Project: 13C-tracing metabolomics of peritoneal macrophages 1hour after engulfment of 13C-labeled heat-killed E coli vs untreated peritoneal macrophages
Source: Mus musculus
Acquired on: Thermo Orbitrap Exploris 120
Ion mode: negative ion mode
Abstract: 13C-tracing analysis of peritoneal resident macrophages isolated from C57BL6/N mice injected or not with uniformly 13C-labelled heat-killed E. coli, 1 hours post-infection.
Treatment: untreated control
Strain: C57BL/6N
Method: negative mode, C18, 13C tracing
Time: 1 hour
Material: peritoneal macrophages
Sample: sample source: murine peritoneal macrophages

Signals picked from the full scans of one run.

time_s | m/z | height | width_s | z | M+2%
137 | 344.175 | 1.6e5 | 1 | - | -
137 | 763.511 | 4.7e5 | 4 | - | -
137 | 241.217 | 4.2e5 | 14 | - | -
137 | 413.291 | 4.0e5 | 2 | - | -
137 | 813.548 | 3.8e5 | 12 | - | -
137 | 429.333 | 3.4e5 | 4 | - | -
137 | 863.565 | 2.5e5 | 9 | - | -
137 | 579.358 | 2.1e5 | 2 | - | -
137 | 425.328 | 1.7e5 | 5 | - | -
137 | 807.500 | 1.6e5 | 2 | - | -
138 | 627.539 | 6.7e5 | 2 | - | -
138 | 528.273 | 5.8e5 | 2 | - | -
138 | 837.548 | 5.4e5 | 12 | - | -
138 | 491.359 | 4.9e5 | 2 | - | -
138 | 506.289 | 4.1e5 | 6 | - | -
138 | 603.448 | 3.3e5 | 1 | - | -
138 | 472.258 | 3.0e5 | 9 | - | -
138 | 611.330 | 2.2e5 | 8 | - | -
138 | 769.538 | 2.1e5 | 2 | - | -
138 | 92.726 | 1.6e5 | 4 | - | -
138 | 815.563 | 1.5e5 | 3 | - | -
138 | 134.047 | 1.5e5 | 2 | - | -
138 | 793.558 | 1.3e5 | 3 | - | -
138 | 299.259 | 7.6e5 | 2 | - | -
138 | 285.244 | 6.3e5 | 5 | - | -
138 | 389.288 | 3.8e5 | 2 | - | -
138 | 839.563 | 3.3e5 | 11 | - | -
138 | 353.270 | 2.8e5 | 5 | - | -
138 | 229.144 | 1.8e5 | 5 | - | -
138 | 680.550 | 1.4e5 | 5 | - | -
138 | 411.234 | 1.1e5 | 2 | - | -
138 | 444.245 | 9.2e5 | 11 | - | -
138 | 832.513 | 3.4e5 | 10 | - | -
138 | 729.472 | 2.5e5 | 5 | - | -
138 | 342.173 | 2.2e5 | 2 | - | -
138 | 66.010 | 1.8e5 | 10 | - | -
138 | 127.001 | 1.7e5 | 3 | - | -
138 | 343.995 | 1.6e5 | 4 | - | -
138 | 357.192 | 1.3e5 | 2 | - | -
138 | 749.469 | 6.2e5 | 1 | 1 | -
138 | 392.284 | 4.4e5 | 5 | - | -
138 | 538.387 | 1.8e5 | 2 | - | -
138 | 311.223 | 1.6e5 | 3 | - | -
138 | 285.134 | 1.3e5 | 4 | - | -
138 | 371.244 | 1.2e5 | 2 | - | -
139 | 505.375 | 6.3e5 | 2 | 1 | -
139 | 681.399 | 3.3e5 | 1 | - | -
139 | 79.957 | 1.9e5 | 9 | - | -
139 | 289.129 | 1.4e5 | 2 | - | -
139 | 368.193 | 1.3e5 | 5 | - | -
139 | 705.443 | 8.1e5 | 2 | 1 | -
139 | 881.519 | 7.7e5 | 2 | 1 | -
139 | 469.282 | 6.6e5 | 24 | - | -
139 | 149.010 | 6.0e5 | 1 | - | -
139 | 166.040 | 5.3e5 | 1 | - | -
139 | 167.038 | 4.3e5 | 1 | - | -
139 | 227.165 | 1.8e5 | 2 | - | -
139 | 427.190 | 1.2e5 | 2 | - | -
139 | 629.003 | 4.4e5 | 1 | - | -
139 | 91.058 | 4.2e5 | 1 | - | -
139 | 637.373 | 4.1e5 | 1 | - | -
139 | 825.538 | 3.9e5 | 1 | - | -
139 | 790.558 | 3.5e5 | 10 | - | -
139 | 379.244 | 3.1e5 | 14 | - | -
139 | 424.273 | 2.7e5 | 13 | - | -
139 | 574.479 | 2.3e5 | 8 | - | -
139 | 427.343 | 2.0e5 | 6 | - | -
139 | 789.527 | 4.7e5 | 6 | - | -
139 | 593.347 | 3.9e5 | 1 | - | -
139 | 568.982 | 3.6e5 | 1 | - | -
139 | 89.024 | 2.9e5 | 8 | - | -
139 | 590.267 | 2.6e5 | 10 | - | -
139 | 403.343 | 2.3e5 | 2 | - | -
139 | 239.060 | 2.2e5 | 5 | - | -
139 | 331.140 | 1.9e5 | 2 | - | -
139 | 325.179 | 1.4e5 | 2 | - | -
139 | 299.223 | 1.3e5 | 2 | - | -
140 | 617.391 | 7.4e5 | 1 | - | -
140 | 907.534 | 3.3e5 | 1 | - | -
140 | 702.536 | 2.6e5 | 16 | - | -
140 | 385.296 | 2.1e5 | 4 | - | -
140 | 789.612 | 1.8e5 | 3 | - | -
140 | 389.351 | 1.4e5 | 2 | - | -
140 | 573.365 | 3.7e5 | 1 | - | -
140 | 684.461 | 2.9e5 | 2 | - | -
140 | 495.442 | 2.2e5 | 2 | - | -
140 | 772.513 | 2.0e5 | 4 | - | -
140 | 242.176 | 1.8e5 | 4 | - | -
140 | 329.161 | 1.8e5 | 3 | - | -
140 | 569.329 | 1.7e5 | 4 | - | -
140 | 788.523 | 9.1e5 | 9 | - | -
140 | 408.269 | 4.7e5 | 6 | - | -
140 | 716.524 | 2.6e5 | 4 | - | -
140 | 314.168 | 1.8e5 | 3 | - | -
141 | 525.201 | 3.3e5 | 11 | - | -
141 | 489.362 | 1.5e5 | 3 | - | -
141 | 792.553 | 3.1e5 | 9 | - | -
141 | 381.260 | 2.5e5 | 9 | - | -
141 | 307.202 | 2.4e5 | 2 | - | -
141 | 405.286 | 1.9e5 | 5 | - | -
